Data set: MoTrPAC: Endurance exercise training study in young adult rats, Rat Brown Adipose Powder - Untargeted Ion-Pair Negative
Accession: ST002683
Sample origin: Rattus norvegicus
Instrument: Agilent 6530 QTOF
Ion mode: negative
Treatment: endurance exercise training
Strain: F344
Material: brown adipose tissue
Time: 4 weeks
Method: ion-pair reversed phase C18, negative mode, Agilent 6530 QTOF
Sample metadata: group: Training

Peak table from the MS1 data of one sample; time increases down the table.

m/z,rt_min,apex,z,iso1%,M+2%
591.074,3.62,4.4e3,-,-,-
715.126,3.62,2.9e3,-,-,-
589.070,3.62,2.9e3,-,-,-
117.929,3.64,5.3e3,-,-,-
365.919,3.64,3.2e3,-,-,-
385.010,3.66,4.5e3,-,-,-
114.935,3.66,3.0e3,-,-,-
118.927,3.66,2.8e3,-,-,-
452.076,3.66,2.6e3,-,-,-
436.109,3.67,1.1e4,1,18,-
467.035,3.67,3.1e3,-,-,-
168.028,3.69,2.7e3,-,-,-
215.961,3.74,9.9e3,1,18,-
349.019,3.74,9.0e3,1,17,44
201.981,3.74,5.1e3,-,-,-
227.961,3.74,4.4e3,-,-,-
516.048,3.74,2.5e3,1,34,-
366.999,3.76,1.1e4,-,-,-
132.924,3.76,7.1e3,-,-,-
102.056,3.76,6.3e3,-,-,-
115.921,3.76,5.6e3,-,-,-
99.926,3.76,5.6e3,-,-,-
347.017,3.76,3.0e3,-,-,-
478.099,3.76,2.6e3,-,-,-
346.012,3.77,7.7e3,-,-,-
100.934,3.77,3.8e3,-,-,-
353.028,3.79,6.1e3,-,-,-
500.080,3.79,2.7e3,-,-,-
337.063,3.81,5.1e3,-,-,-
515.046,3.81,4.8e3,-,-,-
371.001,3.81,3.7e3,-,-,-
537.028,3.81,2.6e3,-,-,-
128.035,3.82,3.3e3,-,-,-
522.063,3.82,3.2e3,1,24,-
368.001,3.82,3.2e3,-,-,-
639.081,3.82,2.6e3,-,-,-
636.075,3.82,2.4e3,1,45,-
436.109,3.84,9.1e3,1,25,-
467.038,3.84,4.4e3,-,-,-
440.028,3.86,4.9e3,1,39,-
385.010,3.86,4.9e3,1,22,-
303.050,3.86,3.1e3,-,-,-
406.991,3.86,2.7e3,-,-,-
452.074,3.86,2.6e3,-,-,-
349.076,3.87,6.2e3,1,20,-
130.945,3.87,5.9e3,-,-,-
425.063,3.87,5.3e3,-,-,-
383.014,3.87,4.3e3,-,-,-
557.135,3.87,3.4e3,-,-,-
114.935,3.87,2.8e3,-,-,-
507.065,3.87,2.8e3,-,-,-
443.036,3.89,6.5e3,1,20,45
134.895,3.89,3.0e3,-,-,-
347.947,3.91,2.7e3,-,-,-
465.019,3.91,2.3e3,-,-,-
482.981,3.94,2.4e3,-,-,-
141.017,3.95,7.6e3,-,-,-
474.968,3.95,5.0e3,-,-,-
400.979,3.95,2.6e3,-,-,-
234.976,3.97,1.1e4,-,-,-
316.979,3.97,4.4e3,-,-,-
236.972,3.99,4.8e3,-,-,-
447.921,3.99,4.3e3,-,-,-
516.955,3.99,3.8e3,-,-,-
558.963,3.99,2.3e3,-,-,-
299.006,4.00,7.2e3,1,18,-
374.993,4.00,5.1e3,-,-,-
529.925,4.02,4.3e3,-,-,-
340.994,4.02,3.7e3,-,-,-
498.982,4.02,3.5e3,-,-,-
232.870,4.02,3.0e3,-,-,-
576.939,4.02,2.8e3,-,-,-
504.996,4.02,2.6e3,-,-,-
296.900,4.02,2.4e3,-,-,-
318.976,4.02,2.3e3,-,-,-
1037.930,4.04,4.5e3,-,-,-
463.013,4.04,3.7e3,-,-,-
435.966,4.04,3.3e3,-,-,-
146.046,4.09,4.2e3,-,-,-
244.014,4.09,4.0e3,-,-,-
326.018,4.09,2.4e3,-,-,-
249.979,4.12,6.0e3,-,-,-
494.939,4.12,2.3e3,-,-,-
598.958,4.15,2.3e3,-,-,-
381.010,4.17,5.7e3,-,-,-
398.982,4.17,5.3e3,-,-,-
434.951,4.17,4.0e3,-,-,-
410.939,4.17,2.8e3,-,-,-
368.924,4.17,2.6e3,-,-,-
394.961,4.17,2.5e3,-,-,-
158.939,4.19,1.1e4,1,20,-
556.971,4.19,3.9e3,1,25,-
347.946,4.19,3.8e3,-,-,-
429.950,4.19,3.7e3,1,31,-
456.996,4.19,3.2e3,-,-,-
392.965,4.20,5.7e3,-,-,-
267.935,4.20,4.4e3,-,-,-
480.985,4.20,4.0e3,-,-,-
416.979,4.20,2.9e3,-,-,-
538.998,4.20,2.6e3,-,-,-
492.945,4.20,2.5e3,-,-,-
605.912,4.20,2.3e3,-,-,-
511.952,4.22,3.7e3,-,-,-
574.949,4.22,2.9e3,-,-,-
282.085,4.25,5.9e3,-,-,-
124.008,4.25,3.3e3,-,-,-
199.851,4.25,2.4e3,-,-,-
216.854,4.27,5.7e3,-,-,-
229.998,4.27,4.3e3,-,-,-
132.030,4.30,9.6e3,-,-,-
287.050,4.30,9.4e3,1,16,-
231.956,4.30,6.0e3,-,-,-
303.015,4.30,5.7e3,-,-,-
115.921,4.30,2.9e3,-,-,-
317.980,4.32,6.9e3,1,28,-
436.052,4.32,6.3e3,-,-,-
320.987,4.32,3.9e3,1,36,44
200.973,4.32,2.9e3,-,-,-
309.032,4.32,2.9e3,-,-,-
472.999,4.32,2.8e3,1,35,-
442.069,4.32,2.8e3,-,-,-
267.944,4.37,3.5e3,-,-,-
266.947,4.39,1.0e4,-,-,-
322.041,4.39,2.8e3,-,-,-
335.050,4.40,7.6e3,1,26,-
282.941,4.40,2.8e3,-,-,-
342.982,4.40,2.8e3,-,-,-
197.032,4.42,9.7e3,-,-,-
165.006,4.42,9.3e3,-,-,-
364.967,4.42,2.4e3,-,-,-
373.026,4.42,2.3e3,-,-,-
166.013,4.45,2.4e3,-,-,-
365.136,4.49,3.8e3,-,-,-
299.006,4.50,5.6e3,-,-,-
381.009,4.50,3.8e3,-,-,-
392.966,4.54,4.5e3,-,-,-
398.982,4.55,4.8e3,-,-,-
435.967,4.55,3.0e3,-,-,-
511.951,4.55,3.0e3,-,-,-
434.953,4.55,3.0e3,-,-,-
429.950,4.57,3.9e3,-,-,-
480.984,4.57,3.5e3,-,-,-
498.984,4.57,2.9e3,-,-,-
463.013,4.57,2.5e3,-,-,-
538.998,4.57,2.3e3,-,-,-
529.925,4.59,4.6e3,-,-,-
474.968,4.59,3.9e3,-,-,-
556.970,4.59,3.1e3,-,-,-
516.956,4.59,3.0e3,1,51,-
574.948,4.59,2.5e3,-,-,-
232.870,4.59,2.4e3,-,-,-
216.854,4.60,4.1e3,-,-,-
374.993,4.60,3.8e3,-,-,-
422.999,4.60,2.5e3,-,-,-
456.995,4.62,2.7e3,-,-,-
580.025,4.65,2.7e3,1,34,-
422.037,4.67,4.8e3,-,-,-
419.030,4.67,3.9e3,-,-,-
337.928,4.67,3.1e3,-,-,-
486.065,4.67,2.7e3,-,-,-
328.078,4.67,2.6e3,-,-,-
246.075,4.69,1.2e4,1,14,-
337.026,4.69,1.1e4,1,34,-
427.119,4.69,8.0e3,1,25,-
340.034,4.69,7.2e3,1,24,39
532.177,4.69,5.6e3,1,30,-
527.094,4.69,4.7e3,1,40,48
173.962,4.69,4.3e3,-,-,-
360.163,4.69,4.3e3,-,-,-
451.114,4.69,3.9e3,-,-,-
614.180,4.69,3.7e3,1,33,-
501.026,4.69,3.7e3,1,36,-
550.150,4.69,3.4e3,-,-,-
503.008,4.69,3.3e3,-,-,-
433.136,4.69,3.2e3,-,-,-
485.033,4.69,2.8e3,-,-,-
263.996,4.69,2.8e3,-,-,-
454.997,4.69,2.5e3,-,-,-
303.989,4.69,2.5e3,-,-,-
482.995,4.69,2.5e3,1,44,-
591.125,4.69,2.4e3,-,-,-
509.031,4.69,2.4e3,-,-,-
538.194,4.69,2.3e3,-,-,-
617.970,4.69,2.3e3,-,-,-
470.977,4.69,2.3e3,-,-,-
505.001,4.69,2.3e3,-,-,-
322.061,4.70,9.9e3,-,-,-
500.002,4.70,7.4e3,-,-,-
445.091,4.70,7.2e3,1,33,44
509.122,4.70,5.4e3,1,28,-
99.926,4.70,4.9e3,-,-,-
372.992,4.70,3.8e3,-,-,-
524.087,4.70,3.5e3,1,49,-
609.098,4.70,3.5e3,-,-,-
547.141,4.70,3.4e3,-,-,-
498.022,4.70,3.2e3,1,35,-
103.921,4.70,3.1e3,-,-,-
478.051,4.70,3.1e3,1,48,82
424.034,4.70,3.0e3,-,-,-
502.104,4.70,2.9e3,-,-,-
124.008,4.70,2.8e3,-,-,-
632.152,4.70,2.8e3,-,-,-
585.008,4.70,2.8e3,-,-,-
334.920,4.70,2.7e3,-,-,-
173.102,4.70,2.7e3,-,-,-
552.976,4.72,2.7e3,-,-,-
582.010,4.72,2.4e3,-,-,-
199.851,4.72,2.4e3,-,-,-
404.064,4.74,5.7e3,-,-,-
504.039,4.74,3.4e3,-,-,-
280.013,4.74,2.6e3,-,-,-
118.926,4.79,4.0e3,-,-,-
316.979,4.84,4.7e3,-,-,-
141.017,4.90,7.0e3,-,-,-
383.114,4.92,7.3e3,1,18,-
605.910,4.92,2.6e3,-,-,-
601.040,4.92,2.5e3,-,-,-
645.090,4.94,6.4e3,1,32,-
603.041,4.94,6.1e3,-,-,-
410.939,4.94,3.6e3,-,-,-
367.915,4.94,3.6e3,-,-,-
652.179,4.94,2.4e3,-,-,-
997.188,4.95,5.9e3,1,43,-
627.018,4.95,3.6e3,-,-,-
657.948,4.95,2.5e3,-,-,-
236.972,4.97,5.3e3,-,-,-
660.054,4.97,4.3e3,1,37,-
1075.134,4.97,3.6e3,1,38,-
1013.155,4.97,2.8e3,-,-,-
368.924,4.97,2.4e3,-,-,-
651.105,4.99,2.6e3,-,-,-
447.922,5.00,5.0e3,-,-,-
289.883,5.00,2.8e3,-,-,-
492.944,5.00,2.5e3,-,-,-
449.917,5.00,2.5e3,-,-,-
585.072,5.00,2.4e3,-,-,-
234.976,5.05,1.1e4,-,-,-
394.960,5.05,2.8e3,-,-,-
353.964,5.05,2.6e3,-,-,-
347.947,5.10,4.8e3,-,-,-
422.998,5.12,2.8e3,-,-,-
573.969,5.12,2.6e3,-,-,-
498.984,5.12,2.4e3,-,-,-
463.025,5.15,3.9e3,-,-,-
477.991,5.15,2.5e3,-,-,-
525.005,5.17,4.9e3,1,44,29
517.142,5.17,4.3e3,-,-,-
340.995,5.17,2.4e3,-,-,-
480.994,5.19,3.4e3,-,-,-
516.956,5.19,2.9e3,-,-,-
448.066,5.19,2.6e3,-,-,-
871.141,5.24,3.2e3,1,45,-
412.934,5.24,2.5e3,-,-,-
267.935,5.25,5.9e3,-,-,-
625.025,5.27,2.7e3,-,-,-
531.920,5.27,2.4e3,-,-,-
543.021,5.29,7.4e3,1,20,-
560.994,5.29,3.8e3,-,-,-
579.971,5.29,3.4e3,1,61,-
549.038,5.29,3.3e3,-,-,-
566.959,5.29,2.9e3,-,-,-
944.024,5.29,2.6e3,1,50,-
368.921,5.29,2.4e3,-,-,-
544.979,5.30,1.1e4,1,30,-
365.920,5.30,9.7e3,-,-,-
557.986,5.30,6.1e3,1,49,-
913.095,5.30,5.0e3,1,34,-
251.974,5.30,4.0e3,-,-,-
929.062,5.30,3.1e3,-,-,-
991.038,5.30,2.5e3,1,41,-
449.918,5.32,2.4e3,-,-,-
189.957,5.34,4.1e3,-,-,-
455.996,5.34,2.7e3,-,-,-
562.990,5.34,2.6e3,-,-,-
124.008,5.35,3.1e3,-,-,-
462.925,5.35,2.6e3,-,-,-
779.120,5.37,4.9e3,1,32,-
210.045,5.37,2.4e3,-,-,-
432.984,5.39,1.0e4,-,-,-
415.062,5.39,8.5e3,-,-,-
249.978,5.39,8.4e3,-,-,-
667.126,5.39,7.2e3,-,-,-
491.049,5.39,4.7e3,-,-,-
445.992,5.39,3.7e3,-,-,-
388.980,5.39,3.5e3,-,-,-
689.108,5.39,3.0e3,-,-,-
472.978,5.39,3.0e3,-,-,-
467.973,5.39,2.8e3,1,35,-
513.032,5.39,2.7e3,-,-,-
491.965,5.39,2.3e3,-,-,-
681.208,5.40,4.8e3,-,-,-
293.017,5.42,3.0e3,-,-,-
375.018,5.42,2.8e3,-,-,-
195.051,5.44,8.1e3,-,-,-
329.967,5.44,2.6e3,-,-,-
293.048,5.44,2.5e3,-,-,-
353.068,5.44,2.3e3,-,-,-
135.030,5.45,8.4e3,-,-,-
250.973,5.45,2.6e3,-,-,-
241.012,5.47,6.0e3,-,-,-
214.965,5.47,2.4e3,-,-,-
263.994,5.52,3.0e3,-,-,-
504.935,5.53,3.9e3,-,-,-
481.957,5.53,2.9e3,-,-,-
405.977,5.55,4.1e3,-,-,-
412.956,5.55,3.7e3,-,-,-
541.119,5.55,3.5e3,-,-,-
453.011,5.55,3.4e3,-,-,-
410.957,5.55,2.7e3,-,-,-
461.986,5.55,2.6e3,-,-,-
561.933,5.55,2.5e3,-,-,-
470.983,5.55,2.3e3,-,-,-
388.979,5.57,1.1e4,1,17,-
385.971,5.57,9.7e3,-,-,-
645.052,5.57,9.7e3,1,17,-
371.007,5.57,8.0e3,-,-,-
874.042,5.57,7.4e3,1,70,-
386.979,5.57,7.4e3,-,-,-
431.029,5.57,7.3e3,1,24,-
403.981,5.57,6.6e3,-,-,-
865.093,5.57,6.3e3,-,-,-
603.003,5.57,6.1e3,1,21,43
1139.137,5.57,6.0e3,-,-,-
1115.292,5.57,5.9e3,1,39,37
859.078,5.57,5.6e3,-,-,-
1133.122,5.57,5.4e3,-,-,-
621.977,5.57,5.4e3,1,43,-
668.990,5.57,3.7e3,1,49,-
355.961,5.57,3.5e3,-,-,-
877.050,5.57,3.3e3,-,-,-
1155.103,5.57,3.3e3,-,-,-
651.068,5.57,3.1e3,-,-,-
1170.068,5.57,2.9e3,1,97,-
896.023,5.57,2.9e3,1,72,-
370.968,5.57,2.9e3,-,-,-
1151.096,5.57,2.8e3,-,-,-
421.940,5.57,2.7e3,-,-,-
543.959,5.57,2.7e3,-,-,-
345.960,5.57,2.5e3,-,-,-
624.985,5.57,2.5e3,-,-,-
102.976,5.58,5.8e3,-,-,-
473.002,5.58,5.4e3,-,-,-
467.974,5.58,4.8e3,1,47,-
422.932,5.58,4.3e3,-,-,-
747.049,5.58,3.5e3,-,-,-
362.291,5.58,2.5e3,-,-,-
517.976,5.60,9.1e3,1,20,-
465.065,5.60,8.0e3,-,-,-
433.176,5.60,3.8e3,-,-,-
232.976,5.60,3.7e3,-,-,-
363.921,5.60,2.4e3,-,-,-
391.167,5.60,2.3e3,-,-,-
469.035,5.62,4.6e3,-,-,-
502.974,5.62,2.5e3,-,-,-
479.913,5.62,2.5e3,-,-,-
146.046,5.62,2.5e3,-,-,-
303.953,5.63,7.5e3,-,-,-
317.968,5.63,3.3e3,-,-,-
288.951,5.63,3.1e3,-,-,-
239.035,5.63,2.3e3,-,-,-
417.948,5.65,1.1e4,1,25,-
449.974,5.65,9.8e3,-,-,-
363.973,5.65,7.3e3,-,-,-
399.939,5.65,5.7e3,-,-,-
402.946,5.65,4.0e3,-,-,-
342.925,5.65,3.8e3,-,-,-
191.020,5.65,3.6e3,-,-,-
499.953,5.65,3.5e3,-,-,-
444.994,5.65,3.2e3,-,-,-
424.927,5.65,3.1e3,-,-,-
202.929,5.65,3.0e3,-,-,-
330.999,5.65,2.9e3,-,-,-
1003.299,5.65,2.9e3,1,36,-
431.963,5.65,2.6e3,-,-,-
286.949,5.65,2.3e3,-,-,-
575.938,5.65,2.3e3,-,-,-
595.938,5.67,7.7e3,1,42,-
369.008,5.67,7.2e3,-,-,-
145.014,5.67,5.3e3,-,-,-
175.024,5.67,4.6e3,-,-,-
365.036,5.67,4.5e3,-,-,-
308.988,5.67,4.4e3,-,-,-
384.973,5.67,3.7e3,-,-,-
189.004,5.67,3.7e3,-,-,-
593.948,5.67,3.4e3,-,-,-
451.008,5.67,3.1e3,-,-,-
270.978,5.67,2.9e3,-,-,-
466.975,5.67,2.3e3,-,-,-
111.009,5.68,6.1e3,-,-,-
57.036,5.68,5.7e3,-,-,-
251.017,5.68,2.9e3,-,-,-
324.093,5.68,2.9e3,-,-,-
523.029,5.70,1.3e4,-,-,-
689.018,5.70,8.8e3,1,46,19
598.098,5.70,7.0e3,-,-,-
525.043,5.70,6.8e3,1,27,-
107.037,5.70,5.4e3,-,-,-
447.959,5.70,4.5e3,1,34,-
85.030,5.70,4.4e3,-,-,-
1165.351,5.70,3.4e3,1,53,-
